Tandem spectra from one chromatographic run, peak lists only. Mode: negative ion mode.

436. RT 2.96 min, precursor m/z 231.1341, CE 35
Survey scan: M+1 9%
73.0394 = 12; 74.0234 = 11; 130.0860 = 94; 143.1176 = 40; 166.0529 = 17; 171.0384 = 13; 187.1077 = 100; 231.1338 = 5

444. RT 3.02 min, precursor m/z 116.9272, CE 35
55.9459 = 1; 59.0126 = 8; 71.0124 = 1; 73.0281 = 23; 93.9077 = 1; 99.0072 = 1; 99.9244 = 20; 116.9270 = 100

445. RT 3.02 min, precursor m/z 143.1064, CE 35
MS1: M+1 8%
71.0488 = 3; 78.9985 = 3; 99.0439 = 11; 143.1064 = 100

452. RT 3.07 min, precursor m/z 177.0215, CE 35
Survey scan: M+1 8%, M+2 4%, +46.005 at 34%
55.8978 = 32; 57.0087 = 38; 87.0075 = 74; 90.9219 = 59; 108.9327 = 100; 145.0301 = 41; 161.0451 = 45

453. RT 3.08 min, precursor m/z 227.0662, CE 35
73.0282 = 23; 94.0283 = 42; 95.8614 = 17; 98.0569 = 13; 104.0868 = 16; 169.0975 = 100; 183.1379 = 22; 184.0599 = 41; 209.0140 = 17

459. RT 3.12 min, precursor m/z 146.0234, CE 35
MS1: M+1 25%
52.3385 = 38; 54.1925 = 39; 64.4423 = 41; 66.9272 = 44; 70.1965 = 42; 74.3176 = 54; 87.0075 = 100; 104.2218 = 43

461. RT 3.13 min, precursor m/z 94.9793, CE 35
76.9687 = 100; 94.9793 = 82

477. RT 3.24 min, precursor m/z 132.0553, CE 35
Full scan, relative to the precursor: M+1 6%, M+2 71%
53.1756 = 5; 53.7394 = 5; 79.3885 = 7; 86.7040 = 6; 115.9194 = 100; 119.6903 = 7; 123.0835 = 6

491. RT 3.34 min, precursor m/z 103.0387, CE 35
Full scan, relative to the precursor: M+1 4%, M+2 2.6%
57.0332 = 31; 85.0281 = 2; 101.0230 = 3; 103.0387 = 100

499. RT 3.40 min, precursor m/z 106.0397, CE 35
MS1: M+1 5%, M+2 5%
64.0179 = 8; 65.0132 = 14; 84.9935 = 2; 106.0397 = 100

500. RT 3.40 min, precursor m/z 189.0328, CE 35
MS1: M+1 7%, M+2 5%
70.0285 = 10; 74.0234 = 50; 96.0315 = 11; 99.0550 = 29; 111.0553 = 24; 127.0751 = 5; 128.0211 = 5; 143.0449 = 100; 155.0449 = 85; 189.0333 = 10

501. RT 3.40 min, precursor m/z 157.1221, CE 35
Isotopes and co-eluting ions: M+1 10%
72.0562 = 2; 76.9984 = 2; 113.0594 = 12; 129.9458 = 2; 130.0398 = 2; 131.1273 = 2; 153.8251 = 2; 157.1222 = 100

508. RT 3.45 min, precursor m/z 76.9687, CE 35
59.9658 = 1; 76.9687 = 100

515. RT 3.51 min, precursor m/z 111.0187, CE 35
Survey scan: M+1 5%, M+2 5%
79.9559 = 8; 83.0483 = 2; 95.9511 = 2; 111.0187 = 100

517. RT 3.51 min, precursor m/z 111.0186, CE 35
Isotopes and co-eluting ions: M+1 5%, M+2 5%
55.9905 = 7; 56.9835 = 6; 68.9943 = 100; 69.0333 = 9; 109.0638 = 9

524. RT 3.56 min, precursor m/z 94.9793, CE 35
76.9687 = 100; 94.9793 = 82

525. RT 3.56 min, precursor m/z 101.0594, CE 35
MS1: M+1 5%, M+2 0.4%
56.9944 = 1; 60.9917 = 2; 62.8836 = 1; 87.0875 = 1; 97.1075 = 1; 101.0595 = 100

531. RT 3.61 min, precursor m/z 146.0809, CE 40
59.0126 = 58; 65.0132 = 60; 87.0072 = 100; 91.1866 = 65; 107.2624 = 48

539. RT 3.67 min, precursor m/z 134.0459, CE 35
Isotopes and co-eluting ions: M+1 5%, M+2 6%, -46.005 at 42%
80.9638 = 5; 92.0238 = 2; 107.0239 = 2; 107.0350 = 13; 116.9193 = 2; 134.0458 = 100

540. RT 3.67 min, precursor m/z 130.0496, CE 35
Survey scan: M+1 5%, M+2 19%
88.0390 = 100; 130.0496 = 10

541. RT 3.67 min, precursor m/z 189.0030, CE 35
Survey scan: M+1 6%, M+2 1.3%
59.0125 = 42; 71.0125 = 31; 72.9917 = 9; 74.0234 = 14; 89.0230 = 100; 99.0551 = 8; 111.0552 = 6; 117.0180 = 13; 143.0448 = 24; 155.0450 = 24

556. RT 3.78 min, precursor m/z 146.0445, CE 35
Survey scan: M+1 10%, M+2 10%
58.0284 = 29; 65.9183 = 6; 72.9481 = 7; 72.9548 = 7; 74.0233 = 34; 84.0439 = 15; 102.0547 = 82; 146.0444 = 100

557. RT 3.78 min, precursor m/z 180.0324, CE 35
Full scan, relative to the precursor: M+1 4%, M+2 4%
72.9916 = 20; 119.0490 = 44; 121.0282 = 4; 135.0437 = 74; 148.1905 = 4; 163.0388 = 100

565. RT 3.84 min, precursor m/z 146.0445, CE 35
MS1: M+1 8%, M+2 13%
50.4975 = 31; 55.4543 = 35; 60.9780 = 34; 83.4694 = 37; 85.0278 = 100

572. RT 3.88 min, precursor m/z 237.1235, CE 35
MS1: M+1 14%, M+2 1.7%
69.9260 = 1; 83.0599 = 1; 90.9798 = 1; 136.0237 = 1; 144.1025 = 1; 149.0287 = 1; 156.0467 = 1; 166.0542 = 1; 187.9983 = 2; 193.1336 = 15; 234.1810 = 2; 237.1239 = 100

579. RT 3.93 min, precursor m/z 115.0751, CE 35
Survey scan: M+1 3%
71.0125 = 33; 71.0489 = 26; 115.0749 = 100

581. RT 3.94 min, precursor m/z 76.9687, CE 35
75.9608 = 7; 76.9687 = 100

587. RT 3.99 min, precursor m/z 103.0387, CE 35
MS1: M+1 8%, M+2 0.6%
59.0125 = 100; 103.0387 = 28

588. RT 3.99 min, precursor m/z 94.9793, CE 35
76.9687 = 100; 94.9793 = 78

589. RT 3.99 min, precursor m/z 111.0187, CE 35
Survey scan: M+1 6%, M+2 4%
54.9357 = 1; 83.0124 = 3; 83.0487 = 2; 111.0186 = 100

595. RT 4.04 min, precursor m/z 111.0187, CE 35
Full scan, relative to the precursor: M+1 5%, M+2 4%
54.9325 = 6; 68.9944 = 100; 85.0282 = 15; 99.9276 = 7

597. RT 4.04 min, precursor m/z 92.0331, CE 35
74.0226 = 3; 90.0175 = 2; 92.0331 = 100

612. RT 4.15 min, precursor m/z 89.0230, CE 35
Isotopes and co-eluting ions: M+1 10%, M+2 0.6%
71.0122 = 2; 87.0074 = 2; 89.0230 = 100

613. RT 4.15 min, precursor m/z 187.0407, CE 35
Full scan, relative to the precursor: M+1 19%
71.0125 = 2; 115.0194 = 50; 187.0406 = 100

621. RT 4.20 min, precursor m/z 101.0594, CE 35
83.5353 = 1; 101.0594 = 100

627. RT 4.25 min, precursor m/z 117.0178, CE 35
59.0124 = 16; 60.9920 = 7; 71.0123 = 8; 71.0490 = 12; 73.0281 = 100; 75.0648 = 5; 78.0865 = 5; 79.8707 = 6; 99.0070 = 9; 99.9245 = 55; 117.0180 = 19

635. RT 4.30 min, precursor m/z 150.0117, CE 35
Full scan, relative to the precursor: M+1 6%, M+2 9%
57.9742 = 10; 63.9611 = 5; 67.0285 = 4; 96.9852 = 13; 98.0057 = 94; 108.0552 = 4; 118.0396 = 18; 122.9747 = 4; 123.0009 = 42; 150.0118 = 100

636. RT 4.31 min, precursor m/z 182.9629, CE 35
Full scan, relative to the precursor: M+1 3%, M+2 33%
50.7686 = 8; 74.3200 = 11; 92.5177 = 12; 98.4210 = 12; 111.8061 = 13; 112.9599 = 100; 112.9842 = 18; 140.2583 = 12; 156.2838 = 11

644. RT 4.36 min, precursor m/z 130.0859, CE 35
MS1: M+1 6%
130.0401 = 1; 130.0860 = 100; 130.1061 = 1

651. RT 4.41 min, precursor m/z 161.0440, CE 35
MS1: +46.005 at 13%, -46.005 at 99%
53.0529 = 18; 59.8864 = 20; 82.0398 = 23; 96.9649 = 100; 119.0492 = 24; 121.0505 = 31; 135.0433 = 32; 135.9438 = 33

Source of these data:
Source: Mus musculus
MS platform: Thermo Q Exactive Orbitrap
Genotype: wild type
Method: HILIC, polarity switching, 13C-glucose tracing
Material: placenta
This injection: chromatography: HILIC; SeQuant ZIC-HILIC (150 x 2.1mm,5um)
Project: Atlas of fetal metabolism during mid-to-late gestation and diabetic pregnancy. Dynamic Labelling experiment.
